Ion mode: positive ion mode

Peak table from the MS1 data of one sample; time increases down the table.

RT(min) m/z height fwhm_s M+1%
13.04 112.518 3.0e1 30 -
13.05 113.017 2.5e1 11 -
13.06 101.073 1.4e1 3 -
13.06 282.913 7.1e0 4 -
13.06 113.963 2.4e1 2 -
13.06 156.989 1.3e1 6 -
13.06 302.984 2.0e0 7 -
13.07 241.893 2.7e1 5 -
13.07 110.521 7.1e0 8 -
13.07 267.890 3.0e0 3 -
13.08 429.324 1.4e1 4 -
13.08 396.797 3.0e0 4 -
13.08 391.820 3.0e0 4 -
13.09 100.013 2.1e1 11 -
13.09 178.991 6.6e0 5 -
13.09 149.027 6.1e0 3 -
13.09 124.965 5.1e0 3 -
13.09 110.964 5.1e0 4 -
13.09 386.296 4.1e0 3 -
13.09 111.855 3.0e0 7 -
13.09 259.887 3.0e0 7 -
13.09 608.623 3.0e0 5 -
13.10 224.997 7.1e0 7 -
13.10 658.506 2.0e0 5 -
13.11 244.899 8.1e0 4 -
13.12 153.978 1.1e1 4 -
13.12 144.978 9.4e0 5 -
13.12 153.955 5.1e0 4 -
13.13 354.930 5.1e0 6 -
13.14 186.972 3.1e1 5 -
13.14 117.960 1.1e1 4 -
13.15 109.519 6.1e0 2 -
13.15 100.238 2.6e0 4 -
13.16 417.235 8.1e0 4 -
13.16 114.966 5.3e0 3 -
13.17 174.952 4.1e0 5 -
13.17 128.951 1.2e1 4 -
13.19 154.976 2.1e1 4 -
13.19 151.985 8.1e0 3 -
13.19 182.196 4.1e0 4 -
13.19 149.996 4.1e0 6 -
13.20 223.987 2.0e1 5 -
13.20 188.982 3.0e0 5 -
13.22 156.995 1.5e1 6 -
13.22 102.133 6.1e0 6 -
13.22 114.980 3.0e0 6 -
13.23 159.970 5.1e0 8 -
13.23 463.272 4.1e0 3 -
13.23 243.891 3.6e1 13 -
13.23 115.967 3.1e1 17 -
13.23 101.507 8.1e0 4 -
13.23 102.516 3.0e0 5 -
13.24 195.991 1.0e1 5 -
13.24 417.240 9.1e0 4 -
13.24 188.971 6.1e0 4 -
13.24 112.083 4.5e0 5 -
13.25 295.897 7.1e0 4 -
13.25 267.895 6.1e0 4 -
13.25 102.098 3.2e0 3 -
13.26 182.969 3.7e1 6 -
13.26 124.963 5.1e0 4 -
13.27 111.771 3.0e0 4 -
13.28 110.018 3.1e1 10 -
13.28 113.966 3.0e1 13 -
13.28 154.970 2.0e1 5 -
13.28 108.027 3.6e0 3 -
13.28 552.571 2.0e0 4 -
13.28 125.975 1.2e1 4 -
13.28 171.995 5.1e0 3 -
13.29 124.955 7.1e0 4 -
13.29 111.119 3.0e0 4 -
13.29 102.007 3.0e0 5 -
13.29 483.404 2.0e0 3 -
13.30 245.883 1.6e1 8 -
13.30 117.964 1.5e1 3 -
13.31 165.989 2.0e1 7 -
13.31 102.127 7.1e0 7 -
13.32 256.923 8.6e0 7 -
13.33 465.263 3.5e1 5 -
13.33 243.891 2.7e1 3 -
13.33 541.180 6.2e0 4 -
13.34 145.955 2.2e1 3 -
13.34 128.958 1.5e1 6 -
13.34 790.579 4.1e0 4 -
13.34 111.702 3.0e0 3 -
13.34 102.511 2.0e0 6 -
13.34 483.272 2.0e1 2 -
13.34 158.003 9.5e0 3 -
13.34 101.007 7.0e0 2 -
13.34 103.960 4.1e0 5 -
13.34 550.437 2.0e0 5 -
13.34 303.977 2.0e0 4 -
13.35 158.965 3.3e1 8 -
13.35 117.959 9.2e0 5 -
13.35 183.965 8.1e0 4 -
13.36 108.529 2.0e0 6 -
13.37 137.969 1.4e1 3 -
13.37 142.992 1.3e1 9 -
13.37 526.444 7.1e0 2 -
13.38 466.247 1.2e1 5 -
